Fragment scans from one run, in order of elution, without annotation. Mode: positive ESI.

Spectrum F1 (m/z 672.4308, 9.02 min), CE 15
mz,Relative intensity
672.0157,1
672.0723,1
672.2211,1
672.4312,100

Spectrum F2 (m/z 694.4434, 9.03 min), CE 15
mz,Relative intensity
395.0493,1
681.2169,1
694.4440,100

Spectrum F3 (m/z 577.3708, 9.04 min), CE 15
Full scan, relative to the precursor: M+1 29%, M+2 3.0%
mz,Relative intensity
89.0593,1
223.9996,1
301.1396,1
577.3721,100

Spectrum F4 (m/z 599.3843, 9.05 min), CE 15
mz,Relative intensity
89.0605,1
133.0857,1
184.0732,1
522.3491,1
572.5547,1
585.4657,1
597.7048,1
599.3837,100

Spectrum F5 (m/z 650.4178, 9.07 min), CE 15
mz,Relative intensity
650.0681,2
650.4181,100
650.7396,3

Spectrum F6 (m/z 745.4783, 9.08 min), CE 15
mz,Relative intensity
89.0597,1
736.7013,1
745.4785,100

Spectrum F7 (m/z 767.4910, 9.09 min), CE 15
mz,Relative intensity
133.0852,1
373.2180,1
417.2449,1
581.6058,1
658.8488,1
692.3776,1
737.7732,1
739.2765,1
745.4669,1
746.3105,1
746.4420,1
750.2026,1
753.7149,1
756.2638,1
756.6689,1
767.4902,100

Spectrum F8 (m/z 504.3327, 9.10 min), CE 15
mz,Relative intensity
82.9862,13
85.0817,12
105.1042,12
118.0895,17
118.9739,17
133.0869,27
164.1117,11
255.1581,14
271.1542,12
333.1715,12
333.1850,13
337.8114,12
340.1557,100
341.8516,15
381.8050,14
383.7079,12
393.3343,12
416.1889,17
419.2605,12
434.2771,13
444.8675,13
445.2649,37
445.2742,41
450.2550,15
454.8488,15
461.2745,12
463.2438,14
476.0404,13
476.2846,16
481.5169,13
481.9717,12
482.7953,19
484.1820,11
487.0820,20
490.5498,24
500.5576,13

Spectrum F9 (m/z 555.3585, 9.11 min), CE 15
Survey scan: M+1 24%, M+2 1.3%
mz,Relative intensity
463.2816,1
533.9977,1
553.6742,1
555.3586,100

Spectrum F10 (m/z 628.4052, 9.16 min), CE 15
mz,Relative intensity
627.0630,1
627.3890,1
627.5536,1
627.8973,1
627.9785,1
628.1857,1
628.4048,100
628.7098,1
628.8673,1

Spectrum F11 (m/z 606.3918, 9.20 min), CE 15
mz,Relative intensity
587.3694,1
606.3920,100

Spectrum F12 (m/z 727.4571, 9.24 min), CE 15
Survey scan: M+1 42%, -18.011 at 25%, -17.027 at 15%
mz,Relative intensity
89.0597,1
634.9858,1
641.3493,2
642.3527,1
717.4357,1
727.4572,100

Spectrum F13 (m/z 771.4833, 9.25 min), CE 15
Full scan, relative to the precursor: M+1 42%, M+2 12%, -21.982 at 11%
mz,Relative intensity
89.0604,3
133.0855,1
145.1215,2
359.2333,1
414.4960,1
438.7577,1
447.4313,2
583.2346,1
590.7630,2
651.1468,1
685.3774,2
695.2526,2
699.6550,2
718.8672,2
719.4931,2
730.0460,1
734.8005,2
739.4476,1
756.6635,1
756.8595,2
758.4927,2
761.2880,2
762.2327,2
763.6268,2
763.9814,2
771.4817,100

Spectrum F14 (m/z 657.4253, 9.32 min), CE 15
mz,Relative intensity
89.0596,1
133.0864,1
177.1141,1
315.1790,1
493.4833,1
513.9852,1
592.6833,1
593.3388,1
630.3544,1
636.7443,1
638.9518,1
640.1552,1
643.3931,1
643.4192,1
643.6537,1
644.5482,1
646.8951,1
647.3822,1
648.5616,1
649.2218,1
649.2467,1
654.5259,1
655.7321,1
657.4251,100

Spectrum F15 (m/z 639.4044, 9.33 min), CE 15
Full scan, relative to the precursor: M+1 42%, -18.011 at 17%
mz,Relative intensity
345.1849,2
359.2080,2
383.2333,1
491.2811,4
516.9869,2
524.6552,1
531.3273,1
558.7390,1
576.9724,2
590.3524,2
598.4934,1
599.6284,2
602.4733,2
608.7896,1
617.0663,2
619.7704,1
621.3859,2
621.3948,1
622.1345,1
624.7956,1
628.3813,3
628.7875,1
629.5583,1
632.2166,1
634.2191,1
637.1475,2
639.4017,100

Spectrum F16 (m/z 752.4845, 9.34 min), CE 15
mz,Relative intensity
89.0603,4
337.2160,1
519.3128,1
524.8104,1
557.3360,1
572.3625,1
573.3544,1
619.8880,1
655.1359,2
681.0106,1
690.7556,2
690.9174,1
709.9410,2
712.8530,1
714.4406,1
716.4414,2
722.7882,1
723.7734,1
731.4526,1
737.7095,2
739.0441,2
739.4442,1
745.1525,1
745.9217,1
746.4059,1
750.4418,1
750.8776,2
752.4850,100

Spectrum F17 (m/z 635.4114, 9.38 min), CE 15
mz,Relative intensity
89.0590,1
345.1844,1
363.2003,1
381.7784,1
407.8994,1
482.2886,1
500.3006,1
505.3277,1
525.2007,1
536.8254,2
536.9962,1
541.5782,1
558.0036,1
565.3337,1
586.8398,1
587.3757,1
589.8630,1
597.5361,1
597.6650,1
602.3663,1
604.0164,1
604.9881,1
605.9388,1
607.3638,1
620.0290,1
620.6371,1
621.3811,1
621.7812,1
621.8911,1
622.1481,1
622.8782,1
624.7677,1
624.8870,1
624.9854,1
628.3778,1
635.4133,100

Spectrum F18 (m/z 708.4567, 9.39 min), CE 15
mz,Relative intensity
89.0603,1
133.0865,1
299.1808,1
489.3011,1
617.2131,1
624.3690,1
664.3015,1
665.6564,1
668.9196,1
676.7349,1
680.6717,1
684.0142,1
688.2795,1
689.1336,1
694.4430,1
695.0450,1
695.4069,1
698.9182,1
708.4592,100

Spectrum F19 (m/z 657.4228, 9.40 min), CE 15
mz,Relative intensity
89.0590,4
103.0758,2
133.0860,2
459.1773,2
470.7832,2
591.3660,3
622.5745,2
624.7993,2
631.1896,3
631.7249,2
631.8857,2
632.0579,3
640.3904,2
641.7095,3
645.6094,3
645.7849,2
646.7818,2
647.6489,2
648.7360,2
648.8949,3
649.0759,3
649.2319,4
650.9390,2
651.3864,2
655.2521,2
655.7341,2
655.7466,3
657.4247,100

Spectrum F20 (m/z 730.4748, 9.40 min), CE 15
mz,Relative intensity
89.0599,2
133.0866,3
184.0742,3
662.7712,2
674.0919,2
681.4059,3
702.7654,2
702.8976,2
703.9451,2
710.4289,3
710.6164,1
713.0042,2
715.5366,2
716.9427,3
718.4377,3
718.6473,2
719.5919,2
719.6241,2
725.4590,2
728.6494,1
730.4710,100

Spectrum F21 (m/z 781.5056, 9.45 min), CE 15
mz,Relative intensity
89.0602,3
133.0852,2
184.0726,2
567.5917,2
577.5152,3
578.5192,2
599.4970,5
600.4999,2
611.1197,2
662.6014,1
723.4838,4
745.0391,1
745.2687,2
747.4469,2
747.6544,2
752.4534,2
756.4576,2
760.1182,2
760.9681,2
761.8810,1
761.9897,2
767.4687,2
770.9095,2
772.4514,2
772.8056,2
779.8906,1
781.5085,100

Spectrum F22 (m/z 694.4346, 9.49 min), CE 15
mz,Relative intensity
89.0602,9
133.0858,7
191.1305,4
199.0946,7
213.1112,4
387.2281,5
475.2805,6
502.3083,4
536.7343,4
617.3925,4
636.3972,4
637.3817,5
649.1141,6
651.4031,5
658.8987,5
674.7535,5
680.4163,6
685.4219,5
685.5967,9
685.7493,5
687.2740,5
692.5872,4
694.4358,100

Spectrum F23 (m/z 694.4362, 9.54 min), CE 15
mz,Relative intensity
89.0597,13
133.0860,12
199.0950,7
257.1355,8
447.2547,6
577.3619,6
592.5554,7
622.1270,8
622.2187,9
623.3712,7
659.3924,7
660.0068,7
665.0582,8
666.0757,7
666.2375,7
668.0756,7
671.4185,7
675.0875,9
680.2256,9
680.4244,16
683.6108,7
692.9202,7
694.4297,100

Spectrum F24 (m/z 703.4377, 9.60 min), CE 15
mz,Relative intensity
86.0964,7
87.0435,5
89.0584,7
133.0854,5
184.0728,100
213.1101,5
551.8358,5
563.3339,4
636.3825,6
676.8506,4
678.2495,5
680.4190,5
680.9130,5
684.9890,4
688.5576,4
692.0212,5
692.4232,8
697.4339,5
703.4349,77

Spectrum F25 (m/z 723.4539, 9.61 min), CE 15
mz,Relative intensity
89.0595,12
133.0873,5
417.7537,5
541.5846,8
542.4885,15
607.3704,6
666.4761,6
667.4891,9
679.4283,6
683.4327,5
691.1852,4
692.2234,7
696.4299,6
699.7142,6
705.9314,9
708.4308,5
710.0354,5
712.4183,8
712.4374,10
712.8436,10
714.9437,4
717.3120,6
721.0951,7
721.4633,6
721.6447,7
721.6936,7
723.4544,100

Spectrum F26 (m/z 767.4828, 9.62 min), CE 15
mz,Relative intensity
89.0598,13
184.0752,7
434.4697,7
494.0566,8
700.0902,8
727.9678,9
730.4427,11
736.4713,7
738.4742,8
738.9546,7
739.2913,17
741.2851,8
750.4482,7
753.4603,10
753.4745,17
753.6627,8
755.9573,15
756.2936,8
758.4682,9
767.4832,100

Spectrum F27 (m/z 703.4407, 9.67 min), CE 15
mz,Relative intensity
89.0602,11
124.9999,12
133.0863,6
184.0734,100
373.2198,6
617.3741,9
617.4518,6
651.3995,6
651.5618,5
654.4069,6
666.4114,6
676.4037,7
686.0757,5
689.0375,6
692.2397,7
692.9308,12
693.0936,13
695.0919,6
695.4191,14
703.4316,93
703.4487,23

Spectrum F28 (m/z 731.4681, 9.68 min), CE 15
mz,Relative intensity
89.0593,6
125.0008,6
184.0734,41
213.1100,5
301.1631,4
497.2969,4
507.8055,5
642.7927,4
672.2050,5
673.4203,4
687.1012,5
702.4366,5
704.0448,4
706.7648,6
707.6688,4
709.4444,9
709.9437,6
715.8507,4
716.7090,4
718.4496,5
719.6203,5
729.5808,5
731.4589,100

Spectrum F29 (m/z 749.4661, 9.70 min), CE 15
mz,Relative intensity
89.0574,15
89.0600,27
133.0853,9
557.4759,9
636.3969,8
683.4224,10
709.4465,10
715.4420,16
718.7252,7
720.2646,8
723.8469,13
724.4506,8
729.8483,10
735.4622,12
735.7142,9
738.6704,8
739.4545,9
741.2946,11
741.4664,39
741.6232,8
743.7025,8
747.6656,8
747.6953,8
749.4689,100

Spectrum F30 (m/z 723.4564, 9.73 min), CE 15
mz,Relative intensity
89.0593,15
133.0860,8
213.1104,6
535.3270,8
542.4921,7
577.3572,7
607.5756,9
622.5844,9
651.4030,7
658.1854,7
665.4125,10
680.4228,10
689.2256,12
691.8401,12
694.7568,8
694.9256,12
695.2363,8
697.2660,7
700.6051,7
702.1912,8
708.6971,6
709.4312,7
709.4420,8
712.4334,13
712.8457,17
714.7328,11
715.1078,7
718.4227,6
721.4518,10
723.4547,100

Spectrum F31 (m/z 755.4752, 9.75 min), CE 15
mz,Relative intensity
89.0599,46
177.1149,22
184.0723,22
263.1650,23
702.4337,25
706.2725,24
724.0502,30
724.2556,21
724.4479,46
724.6176,23
724.8422,28
726.2905,22
727.4634,24
731.9679,37
735.3182,26
736.4435,22
741.6666,28
741.8676,25
742.0563,29
743.2751,23
744.1292,28
747.4519,30
748.3149,23
752.2034,32
753.8856,28
755.4778,100

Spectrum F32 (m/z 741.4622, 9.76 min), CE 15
mz,Relative intensity
89.0596,4
186.1259,3
548.8304,4
667.9906,5
677.5977,3
694.7744,3
695.2430,5
707.0474,4
713.9450,4
716.4332,3
719.3995,3
725.5507,3
729.1792,5
732.4516,4
737.2674,4
739.4546,10
739.4747,4
739.9578,9
741.4597,100

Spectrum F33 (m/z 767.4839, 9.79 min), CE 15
mz,Relative intensity
89.0599,18
519.3125,6
554.3459,7
563.3372,8
687.4156,8
731.0217,6
734.0394,9
735.6483,7
736.0623,8
745.4658,6
746.6695,8
748.4496,7
751.1338,8
753.2811,12
753.4604,12
753.4847,17
753.6826,11
756.2690,13
761.4891,8
765.6136,7
765.9698,10
767.4753,100
767.4949,58

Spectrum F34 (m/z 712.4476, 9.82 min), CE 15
mz,Relative intensity
89.0605,12
133.0853,11
199.0945,4
359.2050,6
475.2888,7
553.3506,4
562.0065,4
653.4139,5
665.4087,4
666.4092,4
682.9264,4
684.3414,5
685.2484,5
686.2239,4
687.1039,4
687.5938,5
687.9247,4
697.8319,5
698.2220,4
702.0005,4
702.4387,7
702.6078,5
705.3213,5
710.4432,4
712.4390,100
712.4536,41

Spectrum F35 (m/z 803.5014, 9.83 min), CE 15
mz,Relative intensity
587.3633,8
621.4789,9
621.4939,7
682.9131,9
754.4655,8
755.6189,10
756.8125,8
756.9859,7
763.4720,8
764.4772,8
768.2599,7
771.0660,9
771.0886,15
771.8023,8
774.6636,8
777.8839,8
782.4764,8
785.7616,8
801.7577,10
801.9879,11
803.5043,100

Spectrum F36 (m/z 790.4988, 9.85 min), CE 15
mz,Relative intensity
133.0851,7
184.0733,7
213.1105,7
540.3375,7
671.8777,6
729.6088,6
735.9555,8
737.0204,7
746.7203,6
749.7112,13
758.4673,7
761.3184,7
761.7914,6
761.8644,7
763.6242,7
765.4737,7
768.8510,8
772.4830,7
773.6810,7
775.4786,11
775.9763,9
785.4850,11
788.6902,7
790.4957,100

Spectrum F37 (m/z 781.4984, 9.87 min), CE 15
mz,Relative intensity
86.0962,15
118.0462,7
125.0005,9
146.9815,13
184.0742,100
417.2529,7
552.3332,5
555.3471,6
577.5117,5
577.5278,6
585.5008,5
599.5018,33
600.5004,11
645.6158,5
697.4340,6
723.4816,10
723.4988,15
724.4966,15
727.4525,5
734.7244,5
744.4639,8
747.6726,5
753.2634,8
753.4766,6
756.2893,6
767.4838,5
768.1961,6
781.4872,21
781.5044,19

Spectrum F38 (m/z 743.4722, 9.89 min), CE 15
mz,Relative intensity
89.0594,57
184.0770,32
339.8769,25
547.3420,29
589.3188,23
679.0394,26
697.6854,24
712.4354,29
713.2385,25
715.5895,26
715.6513,23
716.0536,27
719.4355,27
723.0762,23
727.0590,30
732.2634,29
732.8577,33
734.1112,31
737.5533,31
738.4729,25
741.4554,24
743.4721,100

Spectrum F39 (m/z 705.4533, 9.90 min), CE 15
mz,Relative intensity
89.0613,77
184.0737,60
497.1070,36
506.1052,49
519.8141,40
618.7194,35
632.3877,39
659.4252,30
666.0668,31
679.7258,28
680.5790,33
683.0020,57
684.7191,35
685.4119,52
692.0198,39
694.8389,32
695.0336,45
695.6040,29
697.4333,40
697.7673,29
703.9297,39
705.4434,100

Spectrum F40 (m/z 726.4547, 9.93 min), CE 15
mz,Relative intensity
89.0595,27
193.1310,15
494.3006,30
528.7217,18
542.4954,17
559.5880,16
641.0704,16
652.4056,14
659.3970,26
659.6071,15
671.2399,15
688.8199,23
689.2314,16
690.0853,18
695.0297,20
695.4412,27
699.9351,19
702.2634,16
702.4238,21
704.9896,14
707.8743,14
709.4467,32
712.4553,16
714.7640,19
716.0198,17
719.6617,16
726.4479,100

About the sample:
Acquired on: Waters SYNAPT G2-S
